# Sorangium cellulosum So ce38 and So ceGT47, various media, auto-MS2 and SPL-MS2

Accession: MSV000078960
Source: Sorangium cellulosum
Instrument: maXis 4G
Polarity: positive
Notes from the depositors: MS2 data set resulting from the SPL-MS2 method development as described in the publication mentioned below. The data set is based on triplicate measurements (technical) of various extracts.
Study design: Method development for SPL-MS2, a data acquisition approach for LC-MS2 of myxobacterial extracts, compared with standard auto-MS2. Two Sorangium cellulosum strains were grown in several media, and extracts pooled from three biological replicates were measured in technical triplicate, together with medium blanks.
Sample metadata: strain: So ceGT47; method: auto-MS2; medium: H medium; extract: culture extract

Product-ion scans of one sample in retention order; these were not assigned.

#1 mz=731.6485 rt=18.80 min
strong (>30%): 590.549 572.538 304.299 591.553 364.321
medium (5-30%): 588.570 573.542 365.323 622.513 588.533 570.559 589.572 305.303 287.273 592.555 571.562 570.521 713.555 362.341 574.545 670.513
weak (<5%): 623.519 589.537 559.508 286.275 660.533 363.343 554.529 571.525 561.522 310.273 669.531 714.563 288.275 266.248 428.291

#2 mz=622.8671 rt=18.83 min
strong (>30%): 255.269 579.473 269.284 580.476 271.263 369.240
medium (5-30%): 256.272 481.497 285.278 365.243 270.288 581.477 383.255 227.238 370.242 197.227 273.276 286.282 272.268 482.501
weak (<5%): 366.248 241.254 257.274 155.011 351.232 525.545

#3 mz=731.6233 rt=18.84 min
strong (>30%): 590.549 572.539 304.299 591.551
medium (5-30%): 364.320 573.542 588.569 287.273 305.303 365.324 570.559 588.532 570.522 589.571 592.556 571.559 362.339 574.543
weak (<5%): 288.276 713.557 554.526 286.273 559.510 589.537 363.344 670.516 579.474 310.273 714.564 580.481 571.525 593.561

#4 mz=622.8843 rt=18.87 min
strong (>30%): 255.268 579.473 269.284 271.263
medium (5-30%): 580.477 369.239 256.271 285.279 270.288 383.254 481.498 173.024 482.500 180.043 241.253 257.278 272.266 370.240 581.478 286.282 213.222 253.253 365.242 211.242
weak (<5%): 155.010 524.538 197.225 582.478 227.239

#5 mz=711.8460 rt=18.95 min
strong (>30%): 570.486 571.488 552.476
medium (5-30%): 285.258 534.464 553.480 622.516 574.553 572.492 302.285 346.274 535.469 207.210 328.263 347.278 276.231 575.504 250.216 632.444 556.543 693.496 554.481 286.264 650.447
weak (<5%): 292.226 208.212 348.324 304.301 348.286

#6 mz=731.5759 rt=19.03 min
strong (>30%): 590.549 572.538 304.299 591.552
medium (5-30%): 364.320 573.541 588.569 570.558 588.533 287.273 305.301 589.571 592.556 365.325 713.556
weak (<5%): 670.517 570.523 571.564 622.515 731.566 574.543 587.538 589.537 559.509 362.340 554.528 711.576 671.520 712.509 286.274 714.558 376.314 623.521 308.290 362.304

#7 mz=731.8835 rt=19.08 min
strong (>30%): 590.549 304.300 572.539 591.553 364.320
medium (5-30%): 573.543 588.568 570.557 589.571 592.555 287.273 305.303 365.323 588.532
weak (<5%): 570.522 571.563 713.555 362.341 559.506 589.538 302.286 286.275 670.514 574.547 554.531 579.474 285.255 711.576 587.530 310.274 259.241 571.525 269.279 690.449 369.241

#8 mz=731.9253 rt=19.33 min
strong (>30%): 590.549 364.320 304.300 572.539 591.552
medium (5-30%): 588.569 573.541 589.572 570.560 287.273 305.303 589.550 592.555 570.520 362.342 365.326 559.508 588.535 571.558 670.518 286.275 571.522
weak (<5%): 574.539 561.523 713.561

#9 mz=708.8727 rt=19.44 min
strong (>30%): 663.452 607.389 551.327 495.264 664.455 608.393
medium (5-30%): 552.330 665.458 496.268 570.484 609.398 622.515 572.501 553.335 439.201 648.529 552.477
weak (<5%): 610.397 636.529 346.275 574.551

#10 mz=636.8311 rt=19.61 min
strong (>30%): 269.284 593.488
medium (5-30%): 285.279 383.255 270.286 594.493 365.246 384.258 241.253 622.515 595.495
weak (<5%): 211.242 495.507

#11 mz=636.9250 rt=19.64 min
strong (>30%): 269.284 593.489 285.279
medium (5-30%): 270.287 594.493 383.254 495.513 365.243 496.513 211.242 241.253 286.282 622.511 180.044 631.454 227.233 595.492 623.511
weak (<5%): 242.257 384.255

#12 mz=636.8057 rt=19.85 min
strong (>30%): 269.283 593.489
medium (5-30%): 270.285 594.493 285.277 383.255 493.461 365.244 211.243 286.281 495.512 366.246 212.246 241.251 595.492
weak (<5%): 267.266 173.021 494.465 495.475

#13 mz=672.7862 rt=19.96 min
strong (>30%): 531.477 532.480
medium (5-30%): 278.246 533.484 534.499
weak (<5%): 395.252 593.486 269.281

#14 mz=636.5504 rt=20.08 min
strong (>30%): 269.283 593.489 493.459
medium (5-30%): 285.278 383.255 594.492 270.286 494.462 495.510 595.490 365.246 286.283 241.252 495.467 384.258
weak (<5%): 211.241 173.021

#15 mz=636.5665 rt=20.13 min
strong (>30%): 269.284 493.461 593.489 285.279
medium (5-30%): 494.464 594.492 270.287 495.511 365.242 383.256 241.253 211.242 622.510 634.473 268.267 496.515 255.268 495.470 595.496

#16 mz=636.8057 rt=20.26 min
strong (>30%): 269.284 593.489 493.460
medium (5-30%): 383.255 594.492 270.287 285.281 494.465 495.511 495.472 286.282 211.242 595.495 365.247 496.510 268.265 173.022 212.247

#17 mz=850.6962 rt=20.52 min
strong (>30%): 355.069 371.101 356.070 341.017
medium (5-30%): 281.050 429.086 357.069 372.100 445.118 223.065 575.500 297.083 551.501 373.095 577.515 282.052 283.050 549.490 359.026 342.018 431.086 430.089 266.999 343.019 576.505 415.031 358.067 224.063
weak (<5%): 360.023 503.109 298.085 239.235 447.112
